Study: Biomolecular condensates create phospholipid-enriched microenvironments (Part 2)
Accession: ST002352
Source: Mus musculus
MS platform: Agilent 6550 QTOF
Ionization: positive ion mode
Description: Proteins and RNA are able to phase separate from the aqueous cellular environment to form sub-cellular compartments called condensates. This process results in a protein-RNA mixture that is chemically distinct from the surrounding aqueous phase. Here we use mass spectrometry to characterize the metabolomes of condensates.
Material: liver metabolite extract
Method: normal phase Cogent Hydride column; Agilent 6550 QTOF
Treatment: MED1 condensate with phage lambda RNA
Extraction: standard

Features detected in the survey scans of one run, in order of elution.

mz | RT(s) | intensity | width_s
516.3 | 84 | 2.7e4 | 9
421.2 | 84 | 2.3e4 | 4
153.1 | 84 | 2.2e4 | 4
221.1 | 84 | 1.9e4 | 4
414.2 | 86 | 3.6e4 | 5
427.2 | 86 | 2.4e4 | 7
398.2 | 87 | 2.9e4 | 6
295.2 | 88 | 2.2e4 | 24
323.3 | 88 | 1.6e4 | 15
499.3 | 88 | 1.2e4 | 8
175.1 | 89 | 3.6e4 | 14
380.3 | 89 | 3.3e4 | 7
312.3 | 89 | 3.1e4 | 7
274.2 | 89 | 3.1e4 | 13
109.1 | 89 | 2.8e4 | 11
1000.8 | 89 | 2.7e4 | 10
170.2 | 89 | 2.6e4 | 4
382.4 | 89 | 2.0e4 | 4
723.7 | 89 | 1.6e4 | 12
200.2 | 90 | 3.5e4 | 7
511.2 | 90 | 2.7e4 | 5
266.2 | 90 | 2.6e4 | 9
253.2 | 90 | 2.0e4 | 13
281.2 | 90 | 1.7e4 | 4
671.6 | 90 | 1.3e4 | 4
518.3 | 91 | 3.5e4 | 12
282.3 | 91 | 3.4e4 | 5
409.3 | 91 | 3.3e4 | 12
258.2 | 91 | 2.3e4 | 6
428.4 | 91 | 2.0e4 | 4
501.3 | 91 | 1.8e4 | 11
378.3 | 91 | 1.5e4 | 8
251.2 | 91 | 1.4e4 | 7
260.2 | 91 | 1.2e4 | 9
93.1 | 91 | 1.2e4 | 5
105.1 | 92 | 3.7e4 | 6
267.1 | 92 | 3.6e4 | 11
121.1 | 92 | 2.2e4 | 8
279.2 | 92 | 1.8e4 | 5
172.1 | 92 | 1.4e4 | 4
278.2 | 92 | 1.4e4 | 4
722.5 | 92 | 1.3e4 | 17
324.3 | 93 | 2.5e4 | 8
414.3 | 93 | 2.2e4 | 8
392.3 | 93 | 2.0e4 | 8
413.4 | 93 | 1.9e4 | 9
286.2 | 93 | 1.8e4 | 14
399.4 | 93 | 1.5e4 | 12
408.3 | 93 | 1.4e4 | 7
397.4 | 93 | 1.4e4 | 4
135.1 | 93 | 1.3e4 | 13
442.4 | 93 | 1.1e4 | 9
239.2 | 93 | 2.9e4 | 9
225.2 | 93 | 2.8e4 | 9
326.3 | 93 | 2.7e4 | 8
225.1 | 93 | 2.7e4 | 19
238.2 | 93 | 2.5e4 | 5
253.2 | 93 | 2.4e4 | 13
237.2 | 93 | 2.4e4 | 11
332.1 | 93 | 2.0e4 | 21
398.4 | 93 | 2.0e4 | 9
384.3 | 93 | 2.0e4 | 14
423.4 | 93 | 1.9e4 | 7
133.1 | 93 | 1.9e4 | 10
345.1 | 93 | 1.8e4 | 20
191.2 | 93 | 1.7e4 | 7
329.2 | 93 | 1.6e4 | 9
179.1 | 93 | 1.6e4 | 12
123.1 | 93 | 1.6e4 | 23
322.3 | 93 | 1.4e4 | 8
122.1 | 93 | 1.4e4 | 15
323.3 | 93 | 1.4e4 | 12
721.6 | 93 | 1.4e4 | 8
304.2 | 93 | 1.1e4 | 12
232.2 | 93 | 1.1e4 | 12
142.1 | 93 | 1.0e4 | 5
277.2 | 93 | 9.6e3 | 4
325.3 | 94 | 3.4e4 | 13
428.4 | 94 | 3.3e4 | 10
402.3 | 94 | 3.3e4 | 8
327.3 | 94 | 3.3e4 | 13
342.3 | 94 | 3.1e4 | 9
223.2 | 94 | 2.9e4 | 11
237.1 | 94 | 2.6e4 | 22
315.3 | 94 | 2.5e4 | 10
97.1 | 94 | 2.5e4 | 20
356.3 | 94 | 2.5e4 | 13
408.4 | 94 | 2.2e4 | 5
400.3 | 94 | 2.2e4 | 13
167.1 | 94 | 2.2e4 | 14
251.2 | 94 | 2.2e4 | 4
131.1 | 94 | 2.1e4 | 15
216.2 | 94 | 2.0e4 | 13
316.2 | 94 | 1.9e4 | 11
121.1 | 94 | 1.8e4 | 14
268.2 | 94 | 1.7e4 | 9
328.3 | 94 | 1.7e4 | 7
290.2 | 94 | 1.7e4 | 10
416.3 | 94 | 1.7e4 | 8
259.2 | 94 | 1.6e4 | 10
